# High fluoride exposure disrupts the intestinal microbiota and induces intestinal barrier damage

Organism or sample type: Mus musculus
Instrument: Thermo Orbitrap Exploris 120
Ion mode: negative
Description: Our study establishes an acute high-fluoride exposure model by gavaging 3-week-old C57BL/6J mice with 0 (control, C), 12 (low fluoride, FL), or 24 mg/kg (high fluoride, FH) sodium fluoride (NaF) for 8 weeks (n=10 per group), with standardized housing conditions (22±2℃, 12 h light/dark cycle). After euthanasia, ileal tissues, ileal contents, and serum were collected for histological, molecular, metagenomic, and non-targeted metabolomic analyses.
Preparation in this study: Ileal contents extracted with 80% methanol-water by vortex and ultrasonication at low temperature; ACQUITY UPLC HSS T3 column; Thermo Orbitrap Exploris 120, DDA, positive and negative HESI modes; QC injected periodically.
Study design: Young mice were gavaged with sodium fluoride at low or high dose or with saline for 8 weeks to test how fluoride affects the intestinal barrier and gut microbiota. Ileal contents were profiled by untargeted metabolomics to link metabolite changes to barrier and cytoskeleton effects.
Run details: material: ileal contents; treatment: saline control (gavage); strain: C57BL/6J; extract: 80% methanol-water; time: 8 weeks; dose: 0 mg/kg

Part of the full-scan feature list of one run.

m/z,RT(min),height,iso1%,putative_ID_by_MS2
496.3267,4.47,1.1e7,27,
508.3270,4.48,7.4e6,27,
829.5449,4.48,4.2e6,56,
813.5498,4.48,5.0e6,44,
451.2691,4.49,3.3e7,27,C25H39O7-
893.5067,4.49,2.0e7,57,
545.2780,4.49,1.5e7,31,C27H45O9S-
403.2479,4.49,1.1e7,22,C24H35O5-
457.2617,4.49,6.7e6,31,
891.4913,4.49,6.3e6,56,
811.5340,4.49,4.5e6,61,
405.2636,4.49,3.9e7,25,
221.0848,4.49,1.7e7,21,
449.2535,4.49,9.1e6,33,C25H37O7-
333.0892,4.49,6.3e6,21,
360.1078,4.49,4.9e6,21,
297.1124,4.50,1.2e7,24,
415.0480,4.50,6.2e6,31,
134.8943,4.50,3.9e6,-,
515.2671,4.50,8.6e6,29,
423.2740,4.51,2.1e7,26,C24H39O6-
469.2257,4.51,5.1e6,28,
952.5440,4.52,2.0e7,57,
464.3006,4.52,2.1e8,29,
929.6087,4.52,1.3e7,58,C52H85N2O12-
448.3059,4.52,1.2e7,-,
564.2259,4.52,1.2e7,41,
831.5604,4.53,6.9e6,59,
895.5225,4.53,3.6e7,53,
872.5873,4.53,3.3e7,58,
90.6191,4.53,1.3e7,-,
407.2791,4.54,5.9e7,26,
816.0674,4.54,2.1e7,-,
385.1314,4.55,1.2e7,19,C18H25O7S-
100.9333,4.55,1.2e7,-,
365.0326,4.55,5.1e6,21,
811.5345,4.56,2.3e7,53,
451.2692,4.57,2.7e7,29,C25H39O7-
813.5494,4.57,2.0e7,60,
449.2536,4.57,1.2e7,27,C25H37O7-
403.2478,4.57,1.1e7,26,C24H35O5-
405.2639,4.57,7.0e6,26,
452.3007,4.57,5.2e6,-,
873.6072,4.58,4.0e6,57,
90.7303,4.58,1.3e7,-,
815.0608,4.58,4.9e6,-,
453.2843,4.59,6.1e8,-,
455.2907,4.59,3.1e7,-,
816.0670,4.59,1.6e8,22,
507.2045,4.59,1.5e7,41,
90.6750,4.59,6.8e6,-,
851.5427,4.59,4.9e6,-,C48H80ClO10-
815.5647,4.60,8.6e8,55,
90.6192,4.60,3.7e7,-,
90.7307,4.60,2.0e7,-,
443.2560,4.60,1.2e7,26,
470.2748,4.60,6.8e6,25,
90.8422,4.60,5.0e6,-,
525.2150,4.61,1.1e7,39,
538.3197,4.61,1.0e7,43,
454.2878,4.61,1.7e8,-,
478.3163,4.62,1.7e7,33,
886.6026,4.62,7.1e6,65,
375.1836,4.62,6.6e6,23,
456.2933,4.62,4.3e6,-,
100.9334,4.62,1.5e7,-,
801.5499,4.63,7.8e6,49,
978.6280,4.64,2.1e7,62,
570.3423,4.64,8.9e7,35,
471.2411,4.64,1.4e7,26,C24H39O7S-
393.2636,4.64,6.2e6,23,
296.6162,4.64,5.9e6,29,
670.2674,4.64,5.6e6,60,
554.3478,4.64,5.3e6,39,
976.6131,4.65,2.6e7,63,
893.5066,4.65,5.5e6,61,
904.5591,4.65,4.1e6,44,
799.5352,4.65,4.1e6,58,
451.2688,4.65,3.3e8,29,C25H39O7-
405.2633,4.65,2.8e8,28,
505.1887,4.65,1.3e7,32,
441.2402,4.65,1.3e7,31,
90.5053,4.65,3.9e6,-,
811.5336,4.66,5.3e8,54,
90.1713,4.66,2.3e7,-,
90.3951,4.66,2.4e7,-,
813.5483,4.67,6.4e8,52,
90.5068,4.67,1.4e7,-,
90.6190,4.67,7.3e6,-,
814.5143,4.67,4.3e6,-,
849.5260,4.67,4.1e6,58,
815.5626,4.69,3.1e8,46,
816.0669,4.69,3.9e7,23,
443.2559,4.69,5.7e6,-,
90.7307,4.69,5.2e6,-,
407.2797,4.70,4.2e7,28,
90.6191,4.70,1.0e7,-,
815.0592,4.70,8.6e6,-,
453.2844,4.70,4.9e8,27,
100.9333,4.70,1.8e7,-,
